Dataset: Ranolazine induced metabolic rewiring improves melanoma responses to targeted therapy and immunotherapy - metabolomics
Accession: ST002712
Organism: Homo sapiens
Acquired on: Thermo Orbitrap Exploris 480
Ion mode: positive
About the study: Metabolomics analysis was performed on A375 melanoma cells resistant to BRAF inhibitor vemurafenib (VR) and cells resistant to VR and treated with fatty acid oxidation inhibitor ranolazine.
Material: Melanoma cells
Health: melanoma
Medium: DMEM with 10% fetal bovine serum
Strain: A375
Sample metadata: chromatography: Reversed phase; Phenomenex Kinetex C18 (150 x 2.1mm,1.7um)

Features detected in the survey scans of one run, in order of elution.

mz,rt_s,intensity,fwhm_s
586.453,131,5.4e4,4
163.098,132,6.4e5,2
179.093,132,4.7e5,6
123.079,132,4.0e5,5
115.050,132,3.0e5,4
100.063,132,2.9e5,2
98.071,132,2.6e5,5
96.056,132,2.6e5,2
96.068,132,2.2e5,2
100.039,132,2.1e5,2
161.082,132,2.0e5,2
84.064,132,1.8e5,2
202.109,132,1.8e5,2
176.106,132,1.7e5,2
117.066,132,1.6e5,2
138.066,132,1.5e5,3
72.044,132,1.5e5,3
148.087,132,1.4e5,3
160.074,132,1.3e5,2
120.056,132,1.2e5,3
135.080,132,1.2e5,3
142.098,132,1.0e5,5
154.098,132,1.0e5,8
68.049,132,1.0e5,3
174.090,132,1.0e5,2
197.103,132,9.5e4,5
542.426,132,9.0e4,4
200.093,132,7.8e4,5
108.068,132,7.4e4,3
190.109,132,7.1e4,5
177.077,132,5.5e4,2
127.106,132,5.3e4,4
117.102,132,5.2e4,6
86.097,132,5.1e4,4
584.322,132,1.3e5,1
201.185,132,8.9e4,2
498.400,132,8.6e4,5
410.348,132,7.6e4,3
611.185,132,6.0e4,9
349.295,132,4.7e4,5
283.191,132,4.1e4,2
179.107,132,4.9e5,1
90.008,132,2.5e5,12
368.301,132,1.2e5,2
454.374,132,9.8e4,5
132.102,132,9.8e4,3
137.133,132,6.9e4,3
129.102,132,5.6e4,11
116.524,132,4.9e4,4
700.528,132,4.3e4,8
413.266,132,4.1e4,3
86.060,133,6.6e4,9
264.132,133,3.9e4,2
256.227,133,2.4e5,2
463.175,133,6.9e4,1
347.279,133,5.2e4,2
726.505,133,5.1e4,3
311.258,133,4.4e4,2
229.141,133,3.9e4,2
329.269,133,2.5e5,3
480.202,133,2.5e5,2
528.272,133,1.5e5,1
212.201,133,7.0e4,3
540.411,133,6.3e4,3
496.385,133,4.7e4,4
140.118,133,1.8e5,4
72.081,133,1.7e5,4
114.103,133,1.3e5,2
139.123,133,5.7e4,3
114.091,133,5.2e4,12
369.261,133,4.8e4,4
121.065,133,4.2e4,4
112.087,134,4.3e5,1
99.092,134,2.8e5,5
151.098,134,2.1e5,5
191.143,134,2.0e5,2
152.118,134,1.7e5,4
70.065,134,1.5e5,6
530.234,134,1.2e5,4
610.184,134,1.1e5,15
101.107,134,1.1e5,3
180.124,134,8.3e4,5
367.332,134,7.8e4,1
772.078,134,6.4e4,7
107.061,134,5.1e4,2
622.280,134,5.0e4,1
174.953,134,4.9e4,18
251.201,134,4.1e4,1
154.117,134,4.0e4,3
408.332,134,4.0e4,4
311.142,134,9.4e4,4
415.763,134,7.5e4,6
235.133,134,6.2e4,1
544.406,134,5.3e4,1
704.559,134,4.0e4,4
371.327,134,2.0e5,3
172.956,134,1.4e5,18
183.080,134,1.3e5,2
456.353,134,7.3e4,2
621.277,134,6.6e4,4
500.379,134,5.5e4,2
452.358,134,4.7e4,5
278.132,134,4.1e4,16
307.188,134,2.6e5,2
285.206,134,1.0e5,2
337.105,134,7.4e4,2
412.327,134,6.5e4,2
180.081,134,4.6e4,1
302.233,135,2.5e5,2
327.253,135,2.1e5,3
86.079,135,1.7e5,7
367.246,135,1.6e5,4
125.107,135,1.2e5,6
362.290,135,9.3e4,4
345.264,135,7.6e4,3
307.248,135,7.5e4,2
324.275,135,6.3e4,1
329.230,135,4.6e4,1
166.097,135,1.7e5,4
227.201,135,1.5e5,3
194.140,135,1.1e5,6
504.096,135,1.1e5,1
249.182,135,7.0e4,2
82.053,135,4.7e4,4
283.227,135,4.5e4,5
526.293,135,1.6e5,2
370.355,135,1.6e5,19
659.482,135,8.7e4,4
421.767,135,6.0e4,8
760.631,135,4.5e4,5
430.748,135,4.2e4,7
732.610,135,4.2e4,3
299.258,136,2.9e5,2
281.247,136,1.8e5,2
193.122,136,7.7e4,1
412.242,136,7.7e4,16
369.060,136,7.2e4,1
342.278,136,5.9e4,6
317.269,136,5.1e4,2
424.748,136,5.0e4,3
197.154,136,4.2e4,5
139.963,136,4.0e4,6
230.211,136,4.1e5,1
167.070,136,3.1e5,1
205.017,136,3.1e5,29
227.124,136,1.2e5,1
183.988,136,1.1e5,4
159.969,136,8.3e4,31
234.132,136,7.7e4,8
183.021,136,7.7e4,20
771.577,136,7.3e4,8
206.611,136,5.5e4,2
98.014,136,5.5e4,7
512.416,136,5.2e4,4
162.076,136,4.5e4,10
417.740,136,4.0e4,3
209.154,136,1.1e5,3
402.735,136,1.1e5,16
199.169,136,9.1e4,3
405.740,136,6.9e4,3
165.991,136,4.0e4,6
182.009,136,3.1e5,2
132.531,136,1.2e5,17
468.390,136,5.9e4,3
385.725,136,4.5e4,3
693.563,136,4.2e4,1
131.035,137,4.9e4,10
227.409,137,1.4e5,6
414.764,137,5.5e4,12
424.363,137,4.7e4,3
771.610,137,4.1e4,5
68.993,137,1.7e5,6
637.468,137,9.1e4,3
788.047,137,6.6e4,10
155.993,137,6.3e4,5
432.764,137,5.8e4,7
785.085,137,5.8e4,9
401.250,137,5.0e4,5
801.055,137,4.9e4,9
305.232,137,4.1e4,4
109.023,137,6.4e5,22
141.959,137,5.8e5,25
131.534,137,3.4e5,14
139.988,137,1.9e5,22
161.082,137,1.7e5,2
740.523,137,1.6e5,18
165.113,137,1.6e5,5
411.740,137,1.5e5,6
169.145,137,1.3e5,10
113.017,137,1.2e5,12
180.990,137,1.1e5,13
91.505,137,1.1e5,10
327.214,137,1.0e5,6
251.128,137,1.0e5,1
322.259,137,7.0e4,13
413.756,137,6.3e4,12
190.109,137,5.7e4,5
831.573,137,4.8e4,3
200.972,137,4.0e4,4
200.996,137,3.8e4,5
